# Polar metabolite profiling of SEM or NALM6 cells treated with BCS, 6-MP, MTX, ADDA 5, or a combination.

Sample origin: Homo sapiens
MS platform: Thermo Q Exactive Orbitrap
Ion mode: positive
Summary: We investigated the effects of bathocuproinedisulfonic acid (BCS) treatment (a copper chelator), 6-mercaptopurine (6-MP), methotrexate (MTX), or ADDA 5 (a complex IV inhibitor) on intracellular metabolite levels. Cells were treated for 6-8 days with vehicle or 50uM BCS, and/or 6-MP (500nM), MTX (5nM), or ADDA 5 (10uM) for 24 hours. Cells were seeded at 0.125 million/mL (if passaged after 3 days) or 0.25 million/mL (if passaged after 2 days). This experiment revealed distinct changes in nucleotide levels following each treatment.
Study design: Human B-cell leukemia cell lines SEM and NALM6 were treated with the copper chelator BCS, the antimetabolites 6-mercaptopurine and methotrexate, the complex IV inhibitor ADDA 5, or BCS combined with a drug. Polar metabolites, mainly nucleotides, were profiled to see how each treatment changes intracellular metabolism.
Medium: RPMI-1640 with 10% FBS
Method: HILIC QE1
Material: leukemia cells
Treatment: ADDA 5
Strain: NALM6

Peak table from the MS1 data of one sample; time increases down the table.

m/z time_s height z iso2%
142.062 260 1.4e5 - -
138.122 260 8.5e4 - -
276.071 260 7.8e4 - -
459.027 260 7.2e4 - -
139.123 260 6.6e4 - -
369.001 260 6.3e4 - -
138.055 261 3.5e5 - -
330.081 261 2.0e5 - -
182.044 261 1.9e5 - -
304.102 261 1.6e5 - -
237.163 261 1.1e5 - -
122.060 261 9.7e4 - -
121.069 261 9.2e4 - -
396.979 263 1.7e5 - -
132.065 263 8.9e4 - -
535.090 263 7.4e4 - -
204.122 264 2.3e5 - -
338.018 264 8.8e4 - -
302.247 264 5.9e4 - -
99.074 266 3.2e5 - -
252.107 266 1.5e5 - -
285.072 266 8.3e4 - -
783.571 266 6.1e4 - -
225.032 266 5.8e4 - -
89.997 268 2.6e5 - -
528.073 268 1.3e5 - -
417.996 268 1.3e5 - -
144.174 268 8.9e4 - -
199.144 268 8.8e4 - -
233.084 268 6.7e4 - -
491.983 269 2.2e5 - -
89.995 269 2.0e5 - -
103.039 269 1.3e5 - -
103.500 269 8.6e4 - -
452.246 269 7.7e4 - -
413.781 269 6.3e4 - -
414.235 269 5.8e4 - -
152.081 269 5.7e4 - -
459.974 269 5.6e4 - -
227.066 269 5.1e4 - -
368.167 269 5.0e4 - -
414.034 271 4.3e5 - -
129.065 271 2.0e5 - -
413.968 271 1.8e5 - -
122.006 271 1.1e5 - -
348.994 271 1.1e5 - -
368.008 271 9.1e4 - -
315.174 271 9.1e4 - -
259.088 271 7.1e4 - -
414.050 271 7.0e4 - -
396.162 271 6.7e4 - -
354.227 271 5.9e4 - -
313.143 271 5.6e4 - -
90.547 271 4.5e4 - -
153.042 272 2.0e5 - -
304.050 272 1.6e5 - -
566.993 272 1.5e5 - -
438.042 272 1.3e5 - -
380.964 272 9.9e4 - -
365.025 272 9.4e4 - -
167.045 272 7.5e4 - -
208.063 272 6.2e4 - -
130.086 272 5.6e4 - -
266.088 274 5.8e5 - -
72.068 274 3.6e5 - -
393.290 274 1.0e5 - -
413.960 274 9.4e4 - -
81.017 274 7.1e4 - -
869.941 274 6.8e4 - -
187.180 276 3.5e5 - -
163.097 276 2.3e5 - -
133.079 276 9.0e4 - -
107.060 276 6.2e4 - -
414.028 277 2.1e5 - -
134.106 277 6.6e4 - -
395.971 279 3.5e5 - -
284.098 279 2.1e5 - -
381.971 279 7.9e4 - -
174.039 279 6.9e4 - -
379.976 280 5.5e5 - -
156.011 280 1.2e5 - -
171.076 285 4.9e5 - -
380.984 285 4.7e5 - -
395.994 285 4.5e5 1 -
199.983 285 3.5e5 - -
413.021 285 2.7e5 - -
406.015 285 2.7e5 - -
362.973 285 2.7e5 - -
211.071 285 2.5e5 - -
200.055 285 2.2e5 - -
163.097 285 2.2e5 - -
124.123 285 2.1e5 - -
188.055 285 1.6e5 - -
456.035 285 1.6e5 - -
430.000 285 1.5e5 - -
453.016 285 9.6e4 - -
181.060 285 9.2e4 - -
152.016 285 8.2e4 - -
174.076 287 6.6e5 - -
217.097 287 6.5e5 - -
